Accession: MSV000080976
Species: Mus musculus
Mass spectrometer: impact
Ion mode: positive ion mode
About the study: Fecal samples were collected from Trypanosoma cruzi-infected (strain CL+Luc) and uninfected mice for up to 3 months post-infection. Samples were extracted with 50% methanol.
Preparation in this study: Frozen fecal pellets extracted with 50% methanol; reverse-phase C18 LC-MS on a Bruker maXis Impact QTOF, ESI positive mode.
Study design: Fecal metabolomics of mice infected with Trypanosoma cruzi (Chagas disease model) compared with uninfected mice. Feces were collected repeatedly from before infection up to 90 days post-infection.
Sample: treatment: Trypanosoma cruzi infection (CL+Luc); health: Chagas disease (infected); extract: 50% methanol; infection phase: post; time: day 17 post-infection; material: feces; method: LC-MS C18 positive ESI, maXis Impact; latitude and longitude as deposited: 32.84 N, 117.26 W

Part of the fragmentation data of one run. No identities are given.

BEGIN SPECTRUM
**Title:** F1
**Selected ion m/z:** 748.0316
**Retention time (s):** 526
[99.0852 220]
[117.0969 474]
[157.1062 170]
[157.1262 192]
[175.1370 367]
[186.1273 171]
[233.1792 239]
[389.2504 245]
[447.2929 309]
[505.3368 192]
[563.3765 182]
[607.3718 190]
[665.4075 207]
[744.8481 804]
[745.1831 1000]
[745.5188 631]
[745.8505 273]
[746.1855 202]
END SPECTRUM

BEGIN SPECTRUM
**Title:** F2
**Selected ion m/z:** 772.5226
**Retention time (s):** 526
[99.0853 302]
[103.0444 196]
[115.0797 235]
[117.0962 1000]
[157.1247 188]
[175.1369 656]
[186.1280 654]
[233.1766 342]
[389.2558 442]
[447.2947 433]
[477.2698 257]
[505.3374 335]
[535.3108 229]
[563.3830 284]
[593.3505 283]
[651.3937 363]
[709.4444 282]
[767.4835 343]
END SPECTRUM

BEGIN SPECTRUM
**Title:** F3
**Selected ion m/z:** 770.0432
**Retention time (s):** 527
[99.0853 396]
[108.0912 351]
[115.0778 216]
[117.0962 1000]
[157.1262 480]
[175.1380 794]
[186.1291 272]
[233.1765 533]
[389.2551 333]
[419.2252 205]
[447.3010 324]
[535.3099 292]
[593.3498 196]
[651.4023 339]
[709.4396 266]
[766.5195 467]
[767.0207 224]
[767.4843 385]
END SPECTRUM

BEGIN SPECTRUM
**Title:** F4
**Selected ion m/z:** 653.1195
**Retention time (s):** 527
[87.0497 219]
[89.0660 224]
[99.0853 296]
[115.0803 271]
[117.0972 1000]
[133.0904 574]
[144.0817 267]
[157.1266 431]
[175.1373 495]
[177.1138 205]
[233.1786 269]
[389.2507 340]
[447.2976 486]
[505.3368 363]
[563.3745 226]
[595.7362 240]
[641.3712 205]
[650.0837 304]
END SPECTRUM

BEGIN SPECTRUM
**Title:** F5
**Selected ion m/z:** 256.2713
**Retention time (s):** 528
[69.0747 49]
[70.0710 99]
[83.0910 75]
[84.0866 175]
[95.0902 35]
[98.1014 48]
[238.2574 191]
[256.2679 1000]
END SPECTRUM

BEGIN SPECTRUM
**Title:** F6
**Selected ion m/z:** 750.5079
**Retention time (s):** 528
[99.0840 261]
[117.0958 816]
[157.1261 286]
[175.1385 513]
[179.1037 316]
[186.1296 232]
[389.2511 435]
[433.2472 248]
[447.2965 400]
[491.2847 302]
[505.3333 272]
[607.3668 225]
[665.4176 330]
[723.4507 322]
[747.4867 848]
[747.8192 1000]
[748.1588 659]
[748.4888 300]
END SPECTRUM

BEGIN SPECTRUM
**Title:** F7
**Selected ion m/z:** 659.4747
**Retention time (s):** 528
[99.0861 222]
[108.0898 189]
[115.0808 198]
[117.0962 1000]
[175.1384 717]
[233.1788 390]
[313.2010 150]
[331.2089 258]
[389.2527 608]
[429.2833 150]
[447.2940 710]
[448.2990 187]
[505.3385 551]
[506.3339 194]
[563.3799 497]
[564.3903 140]
[621.4220 249]
[656.0919 202]
END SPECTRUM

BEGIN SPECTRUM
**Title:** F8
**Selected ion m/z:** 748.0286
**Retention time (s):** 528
[99.0855 119]
[117.0940 314]
[157.1281 234]
[175.1369 325]
[186.1305 111]
[233.1781 200]
[389.2532 213]
[433.2412 159]
[447.2951 179]
[505.3334 134]
[607.3727 133]
[723.4484 136]
[744.5035 176]
[744.8474 862]
[745.1791 1000]
[745.5178 678]
[745.8475 331]
[746.1891 158]
END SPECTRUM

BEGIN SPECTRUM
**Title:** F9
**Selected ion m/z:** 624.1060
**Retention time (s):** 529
[117.0948 67]
[133.0914 51]
[389.2492 41]
[447.2904 41]
[540.0067 80]
[622.0295 1000]
END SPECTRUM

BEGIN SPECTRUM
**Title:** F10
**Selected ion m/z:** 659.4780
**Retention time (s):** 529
[99.0868 368]
[108.0916 306]
[115.0803 428]
[117.0960 1000]
[157.1273 314]
[175.1380 534]
[233.1777 310]
[313.2011 334]
[331.2120 422]
[371.2424 200]
[389.2533 728]
[447.2940 769]
[505.3342 810]
[563.3782 386]
[564.3834 184]
[621.4222 488]
[622.4186 202]
[655.7573 188]
END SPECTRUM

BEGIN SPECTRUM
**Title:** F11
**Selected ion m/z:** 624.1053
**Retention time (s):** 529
[99.0862 46]
[117.0953 113]
[133.0916 55]
[175.1380 64]
[389.2529 44]
[477.9912 56]
[505.3300 47]
[540.0074 90]
[622.0298 1000]
END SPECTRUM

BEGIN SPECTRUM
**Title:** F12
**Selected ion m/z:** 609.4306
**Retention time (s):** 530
[87.0487 585]
[103.0453 542]
[117.0943 980]
[133.0908 1000]
[157.1285 417]
[175.1358 633]
[177.1155 591]
[233.1785 363]
[331.2120 363]
[361.2291 385]
[389.2553 422]
[407.1935 554]
[447.2979 746]
[505.3337 426]
[563.3802 439]
[595.3795 413]
[606.0685 383]
[606.3907 441]
END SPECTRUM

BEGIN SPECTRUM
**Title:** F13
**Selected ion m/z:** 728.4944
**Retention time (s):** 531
[87.0488 299]
[115.0799 408]
[117.0600 244]
[117.0960 1000]
[157.1097 350]
[175.1372 778]
[186.1253 244]
[233.1810 411]
[331.2144 255]
[389.2226 404]
[389.2493 440]
[447.2571 268]
[447.2930 472]
[505.3044 316]
[505.3332 363]
[563.3479 270]
[679.4307 338]
[703.7929 242]
END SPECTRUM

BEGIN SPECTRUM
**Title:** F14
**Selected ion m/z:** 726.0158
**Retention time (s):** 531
[99.0856 281]
[115.0796 292]
[117.0601 303]
[117.0964 1000]
[157.1272 397]
[175.1364 929]
[186.1286 255]
[233.1809 466]
[291.2213 284]
[331.2095 228]
[389.2177 243]
[389.2533 282]
[447.2573 299]
[447.2956 358]
[505.3036 330]
[563.3414 355]
[621.3885 280]
[679.4276 306]
END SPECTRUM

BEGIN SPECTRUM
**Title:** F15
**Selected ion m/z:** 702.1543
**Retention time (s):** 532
[89.0654 328]
[99.0847 471]
[108.0908 410]
[115.0808 442]
[117.0952 1000]
[133.0899 915]
[144.0815 408]
[157.1264 607]
[175.1372 479]
[177.1158 382]
[233.1798 349]
[382.2293 267]
[507.3228 270]
[670.4569 258]
[683.4246 326]
[699.4674 669]
[699.9670 433]
[700.4595 393]
END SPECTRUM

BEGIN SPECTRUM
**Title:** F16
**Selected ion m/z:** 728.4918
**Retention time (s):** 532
[87.0502 24]
[99.0860 32]
[115.0803 28]
[117.0593 31]
[117.0959 99]
[157.1269 40]
[175.1369 74]
[186.1289 34]
[233.1799 45]
[313.2008 28]
[371.2442 30]
[389.2544 54]
[447.2914 50]
[505.3336 40]
[563.3747 32]
[621.3875 26]
[679.4302 27]
[728.4824 1000]
END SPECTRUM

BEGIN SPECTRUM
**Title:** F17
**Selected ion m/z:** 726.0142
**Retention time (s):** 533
[87.0499 318]
[99.0867 327]
[108.0909 325]
[115.0798 355]
[117.0598 256]
[117.0959 1000]
[157.1263 343]
[175.1375 928]
[233.1789 418]
[389.2208 331]
[389.2534 396]
[447.2579 277]
[447.2914 350]
[505.2958 373]
[505.3345 318]
[563.3619 280]
[621.3875 258]
[679.4284 252]
END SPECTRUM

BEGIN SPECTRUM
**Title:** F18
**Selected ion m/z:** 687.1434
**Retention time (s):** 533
[87.0500 556]
[89.0648 463]
[99.0867 334]
[115.0806 314]
[117.0957 1000]
[133.0912 920]
[144.0838 288]
[157.1270 264]
[175.1387 531]
[177.1155 245]
[233.1797 497]
[349.1833 291]
[355.2638 274]
[393.2159 293]
[609.3809 244]
[683.7755 323]
[684.1108 320]
[684.4261 274]
END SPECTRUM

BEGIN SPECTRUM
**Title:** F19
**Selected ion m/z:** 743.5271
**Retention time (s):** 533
[108.0926 277]
[117.0964 922]
[157.1099 257]
[175.1372 1000]
[186.1285 296]
[233.1782 381]
[389.2536 507]
[409.2696 259]
[419.2635 269]
[447.2974 791]
[467.3154 275]
[477.3104 320]
[505.3371 548]
[563.3785 428]
[621.4242 391]
[651.4268 278]
[679.4590 300]
[737.5009 326]
END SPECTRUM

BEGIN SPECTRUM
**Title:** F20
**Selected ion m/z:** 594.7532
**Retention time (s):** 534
[115.0806 490]
[117.0959 1000]
[133.0911 261]
[157.1274 273]
[175.1377 536]
[233.1802 270]
[313.2028 267]
[331.2101 263]
[349.1822 463]
[371.2406 255]
[389.2483 816]
[407.2249 258]
[447.2922 757]
[465.2709 266]
[505.3341 904]
[563.3795 386]
[581.3546 363]
[592.3832 277]
END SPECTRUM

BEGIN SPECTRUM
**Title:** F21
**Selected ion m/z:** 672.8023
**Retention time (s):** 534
[89.0657 75]
[99.0857 50]
[115.0812 53]
[117.0961 133]
[133.0902 115]
[144.0815 48]
[157.1268 49]
[175.1367 126]
[177.1159 62]
[233.1785 52]
[349.1865 43]
[393.2109 50]
[615.0834 52]
[669.4465 249]
[669.7705 68]
[669.9514 150]
[670.4579 1000]
[670.9595 699]
END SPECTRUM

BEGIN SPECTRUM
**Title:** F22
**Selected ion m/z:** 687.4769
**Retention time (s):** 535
[87.0503 464]
[89.0655 263]
[99.0859 336]
[115.0799 404]
[117.0959 1000]
[133.0909 502]
[157.1276 345]
[175.1364 507]
[177.1165 419]
[233.1778 383]
[371.2377 305]
[389.2504 429]
[447.2929 404]
[505.3421 453]
[563.3777 233]
[629.4143 278]
[629.7591 283]
[684.4432 407]
END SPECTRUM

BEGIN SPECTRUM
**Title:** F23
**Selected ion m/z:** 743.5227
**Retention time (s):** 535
[115.0794 299]
[117.0961 1000]
[157.1068 298]
[157.1268 394]
[175.1375 865]
[186.1286 516]
[233.1780 641]
[380.2499 403]
[389.2551 468]
[438.2910 333]
[447.2930 712]
[467.3134 304]
[477.3030 306]
[496.3374 457]
[505.3344 455]
[563.3737 405]
[621.4235 390]
[737.5024 575]
END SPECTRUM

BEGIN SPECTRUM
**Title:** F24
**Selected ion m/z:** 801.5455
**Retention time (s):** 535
[99.0862 327]
[103.0442 240]
[115.0802 266]
[117.0955 1000]
[157.1101 392]
[157.1227 353]
[175.1383 738]
[186.1281 279]
[233.1789 353]
[389.2531 476]
[447.2928 550]
[505.3386 360]
[535.3117 347]
[563.3759 261]
[593.3491 231]
[651.3946 305]
[709.4377 396]
[767.4789 392]
END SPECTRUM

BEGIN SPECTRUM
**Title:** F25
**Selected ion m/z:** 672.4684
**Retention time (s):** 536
[89.0642 57]
[99.0857 121]
[117.0960 197]
[133.0910 186]
[157.1278 89]
[175.1377 136]
[177.1179 109]
[233.1815 58]
[389.2482 58]
[447.2933 90]
[477.3044 60]
[505.3336 57]
[669.0975 142]
[669.4442 334]
[669.7686 89]
[669.9554 236]
[670.4575 1000]
[670.9577 665]
END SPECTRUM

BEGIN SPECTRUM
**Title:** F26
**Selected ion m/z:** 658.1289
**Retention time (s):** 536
[89.0652 508]
[99.0859 499]
[115.0799 542]
[117.0959 1000]
[133.0905 813]
[157.1259 375]
[175.1364 580]
[177.1158 565]
[349.1870 324]
[377.2121 291]
[389.2504 346]
[447.2932 491]
[449.2771 283]
[505.3317 369]
[563.3793 350]
[609.3828 344]
[654.7593 380]
[655.4322 567]
END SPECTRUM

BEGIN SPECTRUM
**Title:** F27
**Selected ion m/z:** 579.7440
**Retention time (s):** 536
[87.0501 301]
[89.0655 291]
[115.0806 440]
[117.0955 568]
[157.1081 296]
[157.1251 277]
[175.1364 727]
[177.1176 288]
[313.2012 675]
[331.2109 689]
[363.2056 377]
[367.2267 319]
[389.2502 1000]
[447.2971 985]
[483.3036 319]
[505.3344 775]
[563.3753 335]
[576.7086 325]
END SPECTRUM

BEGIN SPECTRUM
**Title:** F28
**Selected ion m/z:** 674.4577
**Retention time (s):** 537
[87.0507 200]
[89.0647 218]
[99.0861 237]
[115.0811 235]
[117.0967 465]
[133.0909 307]
[157.1277 179]
[166.0944 173]
[175.1375 411]
[177.1147 179]
[233.1789 144]
[389.2557 217]
[447.2928 215]
[505.3350 200]
[670.9592 1000]
[671.4571 693]
[671.9594 164]
[672.4171 187]
END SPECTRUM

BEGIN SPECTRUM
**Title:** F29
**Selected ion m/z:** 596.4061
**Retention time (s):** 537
[99.0862 401]
[115.0801 494]
[117.0958 1000]
[133.0906 793]
[157.1100 351]
[157.1261 330]
[175.1367 704]
[313.1988 465]
[331.2106 371]
[349.1856 433]
[389.2485 804]
[390.2610 394]
[447.2919 836]
[476.7997 386]
[505.3387 756]
[563.3793 524]
[564.3821 351]
[581.3478 455]
END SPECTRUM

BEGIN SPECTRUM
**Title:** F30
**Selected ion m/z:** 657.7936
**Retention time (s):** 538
[87.0497 232]
[89.0660 296]
[99.0868 358]
[115.0798 451]
[117.0955 1000]
[133.0899 413]
[157.1267 328]
[175.1388 624]
[177.1154 414]
[389.2541 352]
[447.2985 354]
[505.3330 541]
[535.3429 235]
[563.3782 356]
[593.3898 246]
[654.4171 273]
[655.4318 429]
[655.9382 258]
END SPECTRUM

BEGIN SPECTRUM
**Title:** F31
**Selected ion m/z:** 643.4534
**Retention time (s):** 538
[87.0501 458]
[89.0651 409]
[99.0854 563]
[115.0810 510]
[117.0958 787]
[133.0904 1000]
[157.1278 355]
[175.1380 472]
[177.1178 360]
[377.2155 340]
[389.2508 351]
[435.2539 360]
[463.2870 310]
[477.3032 367]
[563.3711 314]
[623.3968 322]
[640.0848 332]
[640.4196 536]
END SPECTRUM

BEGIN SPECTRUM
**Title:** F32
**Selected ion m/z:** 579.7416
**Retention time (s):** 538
[87.0510 383]
[89.0641 292]
[115.0786 275]
[117.0962 962]
[175.1356 468]
[233.1772 419]
[299.1407 1000]
[313.2020 255]
[331.2126 345]
[363.1994 285]
[389.2513 649]
[421.2400 313]
[447.2976 653]
[448.3028 248]
[505.3377 627]
[563.3789 308]
[576.3741 686]
[576.7208 272]
END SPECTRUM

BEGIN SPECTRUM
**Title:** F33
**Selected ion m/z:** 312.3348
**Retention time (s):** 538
[88.0805 158]
[121.0336 48]
[310.3143 46]
[312.3307 1000]
END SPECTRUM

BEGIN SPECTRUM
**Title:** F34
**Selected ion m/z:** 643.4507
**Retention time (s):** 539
[87.0490 321]
[89.0656 365]
[99.0858 303]
[115.0801 312]
[117.0963 1000]
[133.0900 642]
[175.1371 728]
[177.1174 522]
[233.1795 521]
[389.2520 414]
[433.2749 336]
[435.2582 271]
[437.2391 292]
[447.2920 442]
[491.3130 290]
[505.3340 374]
[563.3792 309]
[640.4188 428]
END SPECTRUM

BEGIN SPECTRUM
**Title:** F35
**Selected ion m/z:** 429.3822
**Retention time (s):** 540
[137.1007 111]
[165.0956 1000]
[166.0989 144]
[205.1278 69]
[427.3066 116]
[427.3477 51]
END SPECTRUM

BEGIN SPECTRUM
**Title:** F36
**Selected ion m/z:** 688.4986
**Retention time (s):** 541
[87.0500 178]
[99.0859 248]
[108.0907 170]
[115.0802 256]
[117.0962 1000]
[157.1266 286]
[175.1380 494]
[233.1792 226]
[313.2028 173]
[331.2114 254]
[389.2535 673]
[447.2946 624]
[448.2969 213]
[505.3370 615]
[506.3415 176]
[563.3793 342]
[621.4203 291]
[679.4591 274]
END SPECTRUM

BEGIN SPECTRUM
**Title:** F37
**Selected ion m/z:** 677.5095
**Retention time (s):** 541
[87.0493 148]
[89.0647 116]
[99.0859 114]
[103.0429 100]
[108.0906 186]
[115.0804 156]
[117.0960 362]
[133.0906 154]
[157.1278 204]
[175.1366 421]
[233.1787 162]
[505.3400 107]
[619.4157 81]
[619.7484 86]
[674.1055 653]
[674.4432 1000]
[674.7805 547]
[675.1130 279]
END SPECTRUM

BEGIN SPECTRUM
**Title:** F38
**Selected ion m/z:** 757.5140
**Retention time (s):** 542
[99.0858 478]
[117.0589 411]
[117.0959 1000]
[157.1070 556]
[175.1378 972]
[186.1269 444]
[233.1791 439]
[331.2123 344]
[389.2530 661]
[447.2908 604]
[505.3033 560]
[505.3354 609]
[563.3446 397]
[563.3733 453]
[621.3856 501]
[679.4260 520]
[728.5031 340]
[737.4686 419]
END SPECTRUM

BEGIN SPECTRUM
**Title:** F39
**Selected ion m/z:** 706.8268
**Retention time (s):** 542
[87.0492 399]
[89.0656 435]
[99.0856 527]
[115.0801 342]
[117.0959 1000]
[133.0911 531]
[157.1255 429]
[175.1375 697]
[177.1171 539]
[221.1401 214]
[233.1779 410]
[407.2249 223]
[447.2911 228]
[667.4169 215]
[670.4585 378]
[670.9627 264]
[683.4161 303]
[697.4380 230]
END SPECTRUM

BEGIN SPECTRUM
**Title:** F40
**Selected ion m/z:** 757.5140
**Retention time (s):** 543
[99.0854 31]
[115.0800 37]
[117.0956 93]
[157.1099 43]
[157.1249 45]
[175.1371 61]
[186.1290 56]
[233.1785 41]
[389.2548 43]
[447.2608 35]
[447.2930 43]
[505.3307 45]
[563.3499 32]
[563.3710 35]
[621.3849 36]
[679.4289 45]
[737.4698 45]
[757.5031 1000]
END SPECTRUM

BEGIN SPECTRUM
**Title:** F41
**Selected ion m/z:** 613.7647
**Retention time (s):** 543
[87.0507 363]
[99.0852 277]
[108.0904 287]
[115.0804 541]
[117.0965 924]
[133.0907 432]
[175.1379 1000]
[177.1183 410]
[186.1300 296]
[313.2012 315]
[349.1859 337]
[355.0704 369]
[389.2448 375]
[447.2945 662]
[505.3326 381]
[581.3611 340]
[611.3854 749]
[611.8923 486]
END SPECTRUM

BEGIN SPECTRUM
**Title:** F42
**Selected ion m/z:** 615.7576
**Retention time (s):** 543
[87.0498 460]
[89.0658 416]
[99.0853 425]
[115.0804 377]
[117.0960 1000]
[133.0905 555]
[157.1255 418]
[175.1365 593]
[313.2040 503]
[331.2091 480]
[349.1841 458]
[371.2393 346]
[389.2502 539]
[407.2296 307]
[418.2562 404]
[447.2951 725]
[505.3279 587]
[563.3718 462]
END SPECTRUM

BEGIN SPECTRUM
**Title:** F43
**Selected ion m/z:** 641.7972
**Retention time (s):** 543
[87.0506 203]
[117.0960 477]
[133.0905 228]
[175.1376 317]
[177.1159 182]
[389.2526 355]
[437.2383 259]
[447.2944 481]
[491.3044 197]
[505.3401 375]
[520.3292 171]
[563.3803 258]
[611.3625 152]
[621.4228 181]
[638.7183 171]
[639.4127 963]
[639.7468 1000]
[640.0794 642]
END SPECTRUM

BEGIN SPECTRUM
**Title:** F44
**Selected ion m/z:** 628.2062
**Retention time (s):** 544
[117.0963 83]
[167.0601 87]
[223.0675 554]
[224.0685 114]
[225.0474 276]
[281.0544 108]
[285.0128 414]
[286.0151 87]
[299.0647 581]
[300.0645 133]
[355.0728 1000]
[356.0736 376]
[357.0705 183]
[359.0313 256]
[360.0309 85]
[371.1038 215]
[372.1053 95]
[429.0912 97]
END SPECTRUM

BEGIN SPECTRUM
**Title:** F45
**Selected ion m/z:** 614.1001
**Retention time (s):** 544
[87.0500 458]
[117.0961 810]
[133.0907 475]
[175.1369 557]
[223.0671 415]
[233.1811 332]
[285.0121 433]
[313.2021 407]
[331.2094 343]
[349.1846 398]
[355.0716 1000]
[356.0742 646]
[389.2517 764]
[447.2937 670]
[505.3298 546]
[563.3824 474]
[611.3876 473]
[611.8979 359]
END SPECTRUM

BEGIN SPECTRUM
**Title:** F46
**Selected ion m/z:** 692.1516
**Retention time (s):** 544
[87.0498 381]
[89.0652 440]
[99.0852 484]
[115.0814 296]
[117.0960 1000]
[133.0914 818]
[157.1276 572]
[175.1374 661]
[177.1150 388]
[233.1789 345]
[389.2528 397]
[447.2885 543]
[505.3363 409]
[563.3780 332]
[621.4137 523]
[679.4551 318]
[688.7849 389]
[689.1107 287]
END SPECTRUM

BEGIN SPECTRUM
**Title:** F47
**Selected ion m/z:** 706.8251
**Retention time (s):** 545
[87.0489 323]
[89.0645 372]
[99.0854 448]
[115.0804 498]
[117.0957 1000]
[133.0895 563]
[144.0818 260]
[157.1268 216]
[175.1375 728]
[177.1165 288]
[233.1790 437]
[447.2908 236]
[505.3370 203]
[563.3741 283]
[581.3485 207]
[625.3751 203]
[648.7608 281]
[649.1011 393]
END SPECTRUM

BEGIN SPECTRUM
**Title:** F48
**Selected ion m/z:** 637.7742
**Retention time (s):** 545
[87.0500 502]
[89.0656 206]
[103.0436 229]
[117.0957 668]
[133.0903 243]
[175.1375 340]
[331.2133 193]
[389.2500 190]
[447.2944 255]
[505.3410 252]
[563.3731 243]
[615.7366 247]
[634.1575 362]
[634.7444 386]
[635.0845 265]
[635.1481 1000]
[635.4111 249]
[636.1495 333]
END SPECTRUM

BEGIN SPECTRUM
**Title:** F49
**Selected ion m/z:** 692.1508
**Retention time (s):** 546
[87.0500 323]
[89.0653 447]
[99.0853 524]
[115.0801 393]
[117.0958 1000]
[133.0902 670]
[157.1269 366]
[175.1374 621]
[177.1178 493]
[233.1773 398]
[389.2494 470]
[447.2950 470]
[505.3346 403]
[563.3808 305]
[688.4468 337]
[688.7833 348]
[689.1137 436]
[689.4460 351]
END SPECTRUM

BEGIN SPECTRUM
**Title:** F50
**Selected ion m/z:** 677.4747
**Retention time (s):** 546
[87.0497 218]
[89.0659 216]
[99.0856 384]
[108.0907 226]
[115.0807 408]
[117.0968 1000]
[133.0908 478]
[157.1282 386]
[175.1377 425]
[177.1174 407]
[233.1800 275]
[377.2187 192]
[447.2931 279]
[609.3817 195]
[623.3934 209]
[674.1083 348]
[674.4425 431]
[674.7709 215]
END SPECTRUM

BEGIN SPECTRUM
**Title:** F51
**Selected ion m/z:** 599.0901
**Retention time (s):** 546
[87.0501 341]
[115.0808 407]
[117.0964 1000]
[133.0910 363]
[175.1371 572]
[233.1792 287]
[313.2016 309]
[363.2014 418]
[371.2420 355]
[389.2536 729]
[425.2662 343]
[447.2958 665]
[454.2816 281]
[505.3354 627]
[563.3778 445]
[595.3736 317]
[595.8816 261]
[596.3758 280]
END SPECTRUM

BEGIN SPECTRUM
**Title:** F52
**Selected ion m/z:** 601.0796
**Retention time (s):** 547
[89.0649 310]
[99.0860 299]
[117.0959 703]
[133.0899 411]
[175.1379 598]
[233.1777 350]
[331.2118 310]
[363.2011 460]
[371.2398 291]
[389.2519 846]
[421.2445 300]
[425.2657 319]
[447.2948 1000]
[454.2868 413]
[479.2871 348]
[505.3381 646]
[563.3828 316]
[595.3637 454]
END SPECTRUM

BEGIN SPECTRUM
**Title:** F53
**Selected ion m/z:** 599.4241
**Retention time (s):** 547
[87.0501 330]
[115.0806 278]
[117.0956 1000]
[133.0906 430]
[175.1374 440]
[233.1793 310]
[313.2039 265]
[331.2119 297]
[363.2009 271]
[371.2415 322]
[389.2532 912]
[421.2428 347]
[447.2943 806]
[454.2855 263]
[505.3392 586]
[563.3802 507]
[595.3632 375]
[596.3826 320]
END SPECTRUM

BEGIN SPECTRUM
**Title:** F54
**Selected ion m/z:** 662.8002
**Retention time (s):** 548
[87.0506 321]
[89.0662 457]
[99.0864 279]
[115.0805 269]
[117.0954 1000]
[133.0915 583]
[157.1259 350]
[175.1379 580]
[177.1173 305]
[389.2542 282]
[391.2302 303]
[419.2623 244]
[447.2940 259]
[505.3296 294]
[563.3759 246]
[623.3978 246]
[659.4371 373]
[659.7717 316]
END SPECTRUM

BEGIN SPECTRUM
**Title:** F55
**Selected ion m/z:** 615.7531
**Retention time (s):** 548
[87.0497 594]
[117.0949 1000]
[133.0896 449]
[157.1270 275]
[175.1365 737]
[233.1766 299]
[313.2062 336]
[331.2112 301]
[349.1864 633]
[389.2486 787]
[447.2940 805]
[448.2948 299]
[476.3011 290]
[505.3325 731]
[506.3371 325]
[523.3135 326]
[563.3754 677]
[581.3525 349]
END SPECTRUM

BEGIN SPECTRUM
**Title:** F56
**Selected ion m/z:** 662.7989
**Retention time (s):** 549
[87.0493 459]
[89.0647 485]
[99.0849 510]
[115.0806 394]
[117.0966 808]
[133.0909 926]
[175.1373 1000]
[177.1179 472]
[233.1788 510]
[389.2509 454]
[419.2618 332]
[447.2933 448]
[463.2916 346]
[609.3848 321]
[621.4140 323]
[659.4355 440]
[659.6943 410]
[659.9470 315]
END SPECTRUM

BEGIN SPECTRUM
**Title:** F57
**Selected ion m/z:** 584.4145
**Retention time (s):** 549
[117.0962 625]
[133.0899 385]
[175.1393 355]
[233.1799 313]
[299.1426 783]
[301.1591 663]
[331.2130 312]
[371.2409 271]
[377.2155 290]
[389.2532 1000]
[390.2616 278]
[432.2701 263]
[447.2938 754]
[490.3173 278]
[505.3335 384]
[563.3773 300]
[581.3794 308]
[582.3652 350]
END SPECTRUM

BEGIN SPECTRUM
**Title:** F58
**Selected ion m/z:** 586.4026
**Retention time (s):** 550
[115.0816 130]
[117.0946 339]
[133.0905 226]
[175.1352 271]
[299.1427 334]
[301.1572 1000]
[313.2017 210]
[331.2116 135]
[371.2418 206]
[377.2162 132]
[389.2530 475]
[403.2535 174]
[447.2945 402]
[461.2957 183]
[490.3068 145]
[505.3366 313]
[563.3792 227]
[584.3794 207]
END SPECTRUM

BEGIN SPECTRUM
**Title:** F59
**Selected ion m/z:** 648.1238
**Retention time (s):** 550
[87.0490 402]
[89.0655 420]
[99.0860 469]
[115.0799 511]
[117.0963 972]
[133.0906 957]
[157.1257 469]
[175.1383 1000]
[177.1187 492]
[233.1764 497]
[389.2563 399]
[419.2632 403]
[447.2940 556]
[449.2773 405]
[477.3035 380]
[593.3868 373]
[623.4000 395]
[645.0956 763]
END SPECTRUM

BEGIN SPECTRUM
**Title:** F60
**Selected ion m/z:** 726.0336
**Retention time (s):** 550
[87.0488 188]
[99.0857 315]
[108.0914 190]
[115.0804 263]
[117.0963 1000]
[157.1258 345]
[175.1374 774]
[186.1274 235]
[215.1481 189]
[233.1786 374]
[313.2036 186]
[331.2107 176]
[389.2540 554]
[447.2937 594]
[505.3356 517]
[563.3757 477]
[621.4192 514]
[679.4586 268]
END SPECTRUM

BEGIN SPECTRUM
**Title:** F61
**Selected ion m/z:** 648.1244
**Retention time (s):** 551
[89.0648 334]
[99.0860 665]
[115.0799 381]
[117.0958 1000]
[133.0892 729]
[157.1271 347]
[175.1369 764]
[177.1189 303]
[233.1790 371]
[389.2457 322]
[405.2508 353]
[447.2942 564]
[551.3425 325]
[593.3896 320]
[621.4214 338]
[637.4146 299]
[645.0871 361]
[645.4245 318]
END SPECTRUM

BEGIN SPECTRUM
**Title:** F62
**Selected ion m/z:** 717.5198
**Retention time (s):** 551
[87.0491 221]
[99.0863 334]
[108.0924 225]
[115.0798 234]
[117.0962 1000]
[157.1260 436]
[175.1371 807]
[233.1787 507]
[313.2019 215]
[331.2120 223]
[389.2557 541]
[447.2953 867]
[505.3347 630]
[563.3780 485]
[621.4191 433]
[664.1072 297]
[664.4396 274]
[679.4607 306]
END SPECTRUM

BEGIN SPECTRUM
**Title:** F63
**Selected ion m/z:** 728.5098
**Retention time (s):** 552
[115.0803 22]
[117.0959 82]
[133.0905 20]
[157.1073 22]
[157.1268 29]
[175.1371 55]
[233.1805 29]
[313.2012 22]
[331.2124 25]
[389.2532 70]
[447.2943 89]
[448.2956 20]
[505.3363 76]
[563.3794 55]
[564.3800 26]
[621.4216 48]
[679.4622 46]
[728.4996 1000]
END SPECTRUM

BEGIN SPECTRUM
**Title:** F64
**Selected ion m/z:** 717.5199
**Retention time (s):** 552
[87.0499 290]
[99.0857 443]
[108.0903 253]
[115.0798 386]
[117.0963 1000]
[133.0899 267]
[157.1271 483]
[175.1371 693]
[233.1786 399]
[331.2109 266]
[389.2549 646]
[447.2946 789]
[448.2977 275]
[505.3351 627]
[563.3766 641]
[621.4219 504]
[664.1041 309]
[679.4617 419]
END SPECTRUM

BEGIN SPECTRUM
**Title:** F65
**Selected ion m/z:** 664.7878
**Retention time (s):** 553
[89.0655 389]
[99.0863 506]
[115.0803 428]
[117.0955 1000]
[175.1372 621]
[233.1781 529]
[313.2002 464]
[375.2246 417]
[389.2513 829]
[404.2435 426]
[433.2657 402]
[437.2384 510]
[447.2941 977]
[491.3036 384]
[505.3343 680]
[520.3258 405]
[563.3761 759]
[621.4156 585]
END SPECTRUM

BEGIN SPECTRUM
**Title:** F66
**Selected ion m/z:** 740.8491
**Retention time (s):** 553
[99.0858 486]
[117.0958 986]
[133.0903 617]
[157.1258 562]
[175.1366 1000]
[233.1775 533]
[380.2485 538]
[389.2518 610]
[409.2725 503]
[438.2909 641]
[467.3160 796]
[496.3323 715]
[496.8322 518]
[505.3333 598]
[525.3498 563]
[563.3766 497]
[621.4199 485]
[737.4927 826]
END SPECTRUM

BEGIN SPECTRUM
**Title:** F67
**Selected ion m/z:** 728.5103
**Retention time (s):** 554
[99.0852 391]
[115.0796 258]
[117.0960 962]
[133.0908 265]
[157.1064 320]
[157.1266 304]
[175.1371 636]
[233.1779 293]
[313.2034 328]
[331.2120 347]
[389.2518 898]
[447.2946 1000]
[505.3358 905]
[506.3385 262]
[563.3769 764]
[564.3789 264]
[621.4188 631]
[679.4628 518]
END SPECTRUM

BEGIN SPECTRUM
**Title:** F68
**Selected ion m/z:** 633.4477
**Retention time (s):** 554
[89.0647 304]
[99.0863 279]
[117.0961 1000]
[133.0897 521]
[157.1274 240]
[175.1371 632]
[177.1169 243]
[233.1769 302]
[313.2052 255]
[389.2507 504]
[407.2266 286]
[433.2799 271]
[447.2941 614]
[505.3360 594]
[563.3695 404]
[621.4165 404]
[630.4179 260]
[631.9061 374]
END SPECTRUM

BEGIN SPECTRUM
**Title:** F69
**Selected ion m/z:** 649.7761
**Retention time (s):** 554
[87.0503 281]
[99.0854 345]
[117.0954 997]
[133.0904 284]
[157.1266 316]
[175.1380 652]
[233.1793 309]
[371.2413 396]
[382.2279 340]
[389.2537 805]
[393.2113 624]
[411.2502 282]
[447.2944 1000]
[505.3363 701]
[563.3781 701]
[567.3365 312]
[621.4180 502]
[625.3799 414]
END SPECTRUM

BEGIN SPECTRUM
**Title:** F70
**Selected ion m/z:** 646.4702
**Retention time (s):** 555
[89.0653 260]
[99.0861 272]
[115.0808 236]
[117.0959 710]
[133.0904 267]
[175.1366 433]
[233.1797 229]
[389.2511 475]
[440.2708 223]
[447.2942 609]
[505.3350 463]
[563.3785 449]
[567.3369 224]
[621.4175 392]
[625.3782 301]
[644.0862 870]
[644.4205 1000]
[644.7551 667]
END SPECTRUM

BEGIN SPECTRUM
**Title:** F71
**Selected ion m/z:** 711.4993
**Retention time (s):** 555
[89.0650 368]
[99.0857 415]
[115.0816 444]
[117.0959 1000]
[133.0902 700]
[157.1266 302]
[166.0943 244]
[175.1376 850]
[177.1165 409]
[233.1799 274]
[389.2432 243]
[565.3574 240]
[623.3995 249]
[695.4543 276]
[707.7938 523]
[708.1297 673]
[708.4651 813]
[708.7952 327]
END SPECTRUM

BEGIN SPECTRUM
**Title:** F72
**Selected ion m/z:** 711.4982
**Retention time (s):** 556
[87.0496 409]
[89.0641 263]
[99.0865 282]
[115.0805 414]
[117.0950 1000]
[133.0909 474]
[144.0818 281]
[157.1264 472]
[166.0949 251]
[175.1377 631]
[177.1190 307]
[233.1776 415]
[623.3967 211]
[639.3947 211]
[707.7943 391]
[708.1292 760]
[708.4631 712]
[708.7997 262]
END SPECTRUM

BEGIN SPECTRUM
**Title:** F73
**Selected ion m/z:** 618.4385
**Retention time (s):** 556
[99.0850 365]
[117.0961 1000]
[133.0897 525]
[157.1259 343]
[175.1374 650]
[177.1161 297]
[313.2039 268]
[363.2019 326]
[389.2529 658]
[421.2409 308]
[425.2658 277]
[433.2795 271]
[447.2965 773]
[505.3354 506]
[537.3246 272]
[540.0052 290]
[563.3764 465]
[595.3696 353]
END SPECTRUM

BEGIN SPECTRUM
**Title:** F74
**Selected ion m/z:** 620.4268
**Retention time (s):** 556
[99.0841 334]
[115.0813 369]
[117.0957 1000]
[133.0909 501]
[157.1281 314]
[175.1381 783]
[177.1183 350]
[233.1788 425]
[331.2096 443]
[363.2009 346]
[389.2517 862]
[421.2446 421]
[447.2913 743]
[454.2842 356]
[505.3393 595]
[540.0068 443]
[563.3762 573]
[595.3675 404]
END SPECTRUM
